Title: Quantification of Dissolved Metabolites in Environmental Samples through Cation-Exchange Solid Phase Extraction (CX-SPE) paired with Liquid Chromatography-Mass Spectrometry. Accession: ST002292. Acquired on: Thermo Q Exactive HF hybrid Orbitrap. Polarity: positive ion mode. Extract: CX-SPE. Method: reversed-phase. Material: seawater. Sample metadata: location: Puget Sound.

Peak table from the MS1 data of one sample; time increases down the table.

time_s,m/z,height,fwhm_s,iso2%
95,154.123,7.2e4,4,-
95,185.117,1.4e5,9,-
96,185.038,6.6e4,2,-
96,167.107,3.7e5,14,-
96,245.186,2.7e5,3,-
96,231.171,3.8e5,4,-
96,225.110,2.0e5,10,-
96,253.968,1.8e5,3,-
97,248.186,3.1e5,7,-
97,123.056,8.7e4,4,-
97,149.096,7.2e4,18,-
97,167.045,2.9e5,3,-
97,138.091,2.8e5,4,-
97,227.175,1.1e5,3,-
97,213.131,8.2e4,6,-
97,183.989,8.0e4,10,-
97,222.805,7.5e4,23,-
98,158.118,2.7e5,5,-
98,96.081,1.2e5,4,-
98,131.930,7.8e4,119,-
98,239.952,7.1e4,2,-
98,327.174,6.6e4,3,-
98,136.073,3.1e5,4,-
98,102.014,1.6e5,165,-
98,159.149,1.5e5,3,-
98,110.522,1.4e5,5,-
98,161.065,9.6e4,3,-
98,214.905,8.0e4,4,-
98,378.044,7.7e4,3,-
98,138.063,7.1e4,3,-
98,157.086,1.1e5,5,-
98,337.017,1.1e5,4,-
98,198.149,9.7e4,4,-
98,126.555,8.0e4,3,-
99,216.096,2.6e5,53,-
99,218.139,1.7e5,4,-
99,237.124,1.6e5,5,-
99,321.131,1.1e5,3,-
100,174.055,3.1e5,4,-
100,140.034,1.2e5,28,-
100,342.213,1.2e5,3,-
100,319.137,1.3e5,3,-
100,115.076,4.5e5,8,-
100,314.181,2.9e5,3,-
100,351.033,1.8e5,4,-
100,369.043,7.2e4,4,-
100,392.059,1.3e5,4,-
100,297.155,7.1e4,3,-
101,286.051,7.5e4,3,-
101,267.134,6.9e4,5,-
101,236.186,1.4e5,3,-
101,191.128,1.1e5,4,-
101,214.906,8.9e4,2,-
101,213.110,1.7e5,4,-
102,144.102,3.0e5,4,-
102,110.522,1.3e5,5,-
102,153.066,6.5e4,4,-
102,211.116,7.6e4,5,-
103,258.170,2.9e5,3,-
103,111.056,1.4e5,4,-
103,136.039,8.7e4,3,-
103,190.144,3.2e5,3,-
103,147.055,1.7e5,3,-
104,189.066,1.5e5,4,-
104,170.118,2.2e5,7,-
104,160.133,6.7e4,4,-
105,188.128,1.4e5,4,-
105,184.133,1.3e5,8,-
105,142.123,1.2e5,4,-
105,157.086,9.9e4,4,-
105,277.096,8.2e4,5,-
105,193.144,4.0e5,6,-
105,125.060,3.9e5,3,-
105,238.202,3.7e5,6,-
105,143.070,1.1e5,4,-
105,114.074,9.2e4,4,-
105,210.170,8.5e4,6,-
106,237.936,1.5e5,3,-
106,223.957,2.6e5,3,-
107,214.906,7.2e4,4,-
107,197.129,2.0e5,3,-
107,93.070,8.5e4,8,-
107,113.060,4.1e5,7,-
107,211.957,3.9e5,3,-
107,113.097,1.5e5,4,-
107,142.080,8.3e4,22,-
108,157.086,9.0e4,3,-
108,222.149,7.9e4,5,-
109,130.159,1.6e5,4,-
109,121.029,1.2e5,3,-
109,151.073,9.5e4,4,-
110,117.103,2.2e5,6,-
110,139.982,1.2e5,188,-
110,99.014,9.3e4,21,-
110,155.070,8.6e4,29,-
110,111.117,7.9e4,4,-
110,150.055,7.8e4,4,-
110,154.050,7.4e4,21,-
110,157.086,1.1e5,3,-
111,97.065,4.1e5,4,-
